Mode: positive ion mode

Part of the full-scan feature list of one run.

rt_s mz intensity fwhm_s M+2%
4 147.087 2.0e0 5 -
5 111.029 1.3e1 4 -
5 143.964 2.5e1 9 -
5 163.103 1.1e1 5 -
6 142.987 4.1e0 4 -
6 129.945 4.1e0 4 -
6 258.890 1.3e1 6 -
7 158.967 7.5e1 4 -
7 182.979 8.5e0 3 -
8 111.968 4.5e0 4 -
8 156.966 6.1e0 6 -
9 117.942 2.4e1 6 -
9 146.952 5.9e0 3 -
9 410.795 2.0e0 4 -
9 114.074 1.1e1 4 -
9 193.924 4.1e0 3 -
10 139.024 1.3e1 4 -
12 149.038 7.0e0 4 -
12 221.076 4.1e0 5 -
13 149.042 7.9e0 5 -
14 262.858 5.1e0 3 -
15 117.938 1.9e1 6 -
16 140.957 5.1e0 4 -
16 135.951 1.3e1 5 -
16 137.980 4.1e0 3 -
17 157.035 4.3e0 7 -
17 124.951 4.1e0 7 -
17 158.012 9.2e0 5 -
17 149.955 5.3e0 4 -
18 130.971 4.6e1 13 -
18 145.936 2.6e1 4 -
20 158.967 6.6e1 17 -
20 128.955 4.5e1 5 -
21 130.011 3.0e0 3 -
21 114.077 1.4e1 6 -
22 118.944 1.0e1 6 -
23 159.968 9.1e0 4 -
23 135.951 1.5e1 7 -
24 154.962 5.6e0 5 -
24 163.115 9.2e0 9 -
26 113.966 5.9e1 7 -
26 100.928 4.6e0 4 -
26 140.956 5.1e0 3 -
27 119.062 3.0e0 5 -
27 100.953 2.0e0 6 -
27 126.970 4.1e0 5 -
29 135.945 1.6e1 3 -
29 164.100 3.0e0 4 -
30 105.969 4.1e0 3 -
31 130.973 3.3e1 3 -
31 111.023 6.1e0 3 -
31 114.074 1.3e1 5 -
31 208.954 4.1e0 4 -
32 128.953 3.8e1 11 -
32 142.981 9.1e0 4 -
32 100.514 4.1e0 6 -
33 186.961 2.0e1 3 -
33 137.976 4.1e0 5 -
33 258.882 8.5e0 4 -
35 158.966 7.0e1 9 -
35 113.967 4.6e1 9 -
35 143.967 1.6e1 5 -
35 105.958 4.1e0 4 -
36 111.030 9.1e0 4 -
36 182.983 8.1e0 3 -
36 102.090 8.1e0 5 -
36 105.967 4.1e0 6 -
37 236.947 6.1e0 3 -
38 139.026 8.1e0 6 -
39 182.953 5.1e0 3 -
42 414.891 9.5e1 4 -
42 214.924 9.4e1 4 -
42 100.026 7.3e1 4 -
42 526.907 7.0e1 3 -
42 300.904 6.0e1 4 -
42 149.961 3.1e1 3 -
42 113.016 1.8e1 4 -
42 560.825 1.5e1 2 -
42 106.997 8.1e0 3 -
43 301.904 5.0e1 4 -
43 226.993 4.5e1 4 -
43 115.989 3.2e1 3 -
43 451.906 2.6e1 3 -
46 1066.550 6.2e1 2 -
46 1133.457 5.0e1 5 -
47 866.618 7.8e1 3 -
47 949.572 5.0e1 4 -
47 965.574 4.9e1 3 -
47 1040.528 8.8e1 3 -
48 1004.535 6.2e1 3 -
52 134.055 6.0e1 3 -
52 221.040 2.4e1 3 -
53 114.074 1.3e1 4 -
55 247.052 8.8e1 4 -
55 111.044 6.3e1 2 -
55 265.026 5.6e1 2 -
55 161.098 4.1e1 4 -
55 157.015 2.9e1 3 -
55 189.039 2.2e1 6 -
56 696.235 7.9e1 3 -
56 115.041 4.0e1 4 -
57 147.081 9.4e1 3 -
57 366.110 7.4e1 4 -
57 184.078 2.4e1 6 -
57 146.094 5.5e1 3 -
58 275.996 6.8e1 5 -
59 455.098 2.8e1 5 -
59 843.119 1.6e1 4 -
60 433.006 2.3e1 3 -
61 118.088 8.1e1 8 -
61 130.054 4.4e1 8 -
61 139.044 1.5e1 5 -
61 127.043 3.8e1 4 -
62 115.043 1.5e1 3 -
62 123.066 1.0e1 4 -
63 259.963 1.6e1 4 -
64 128.959 2.0e1 6 -
64 210.949 1.9e1 4 -
64 138.049 8.0e0 4 -
64 260.964 5.3e0 3 -
64 115.039 2.1e1 6 -
64 264.018 1.4e1 3 -
64 114.972 5.6e0 3 -
65 143.946 5.1e0 4 -
65 177.961 1.6e1 4 -
67 101.027 1.4e1 4 -
67 114.069 7.4e0 3 -
67 126.985 4.1e0 4 -
68 130.046 2.6e1 3 -
68 114.967 7.1e0 3 -
69 363.013 3.9e1 7 -
70 138.057 1.0e1 7 -
70 102.090 9.1e0 9 -
71 128.954 2.6e1 4 -
71 113.970 3.1e1 9 -
71 169.993 6.1e0 4 -
72 111.029 8.9e0 5 -
72 116.077 7.1e0 5 -
73 130.973 2.1e1 6 -
73 114.974 7.4e0 4 -
73 126.968 6.1e0 4 -
73 394.998 4.1e0 5 -
74 141.958 3.6e1 7 -
74 143.964 1.4e1 4 -
74 102.092 5.1e0 4 -
75 104.105 3.9e1 7 -
75 396.036 2.5e1 4 -
75 148.063 2.6e1 3 -
76 277.026 2.7e1 3 -
76 193.933 9.1e0 3 -
76 317.968 4.1e0 4 -
77 101.026 1.5e1 4 -
78 102.088 6.8e0 6 -
78 277.035 7.7e1 3 -
80 104.108 4.2e1 6 -
81 117.946 7.1e0 3 -
81 242.994 5.4e1 3 -
82 158.967 5.0e1 5 -
82 113.964 2.5e1 4 -
82 130.053 1.9e1 3 -
83 128.954 2.5e1 4 -
84 141.962 5.0e1 10 -
84 141.014 1.3e1 5 -
85 145.961 1.0e1 5 -
85 104.051 3.4e1 2 -
85 189.047 1.9e1 9 -
85 222.054 1.1e1 3 -
85 349.932 6.1e0 4 -
87 285.943 1.7e1 4 -
87 245.003 1.4e1 4 -
87 143.957 1.1e1 5 -
88 171.031 6.5e0 3 -
88 222.068 9.3e1 3 -
88 113.026 7.9e1 3 -
88 143.035 6.2e1 4 -
88 141.021 5.2e1 5 -
89 405.987 5.3e1 3 -
89 406.155 4.3e1 3 -
89 456.986 6.1e0 3 -
89 157.018 6.5e1 4 -
90 111.011 7.6e1 4 -
90 446.908 7.1e0 5 -
90 492.898 1.1e1 3 -
91 163.116 8.0e0 6 -
92 107.957 4.1e0 4 -
92 420.961 5.1e0 3 -
93 130.969 3.4e1 9 -
94 141.965 6.1e1 7 -
94 153.051 1.3e1 5 -
94 102.096 9.7e0 4 -
94 128.034 4.1e0 3 -
94 539.136 2.0e0 4 -
95 149.962 5.1e0 4 -
95 118.947 3.0e0 3 -
95 130.053 3.6e1 6 -
95 139.028 1.3e1 3 -
95 135.948 6.3e0 5 -
95 137.975 3.0e0 3 -
96 113.965 3.4e1 7 -
96 111.032 1.0e1 7 -
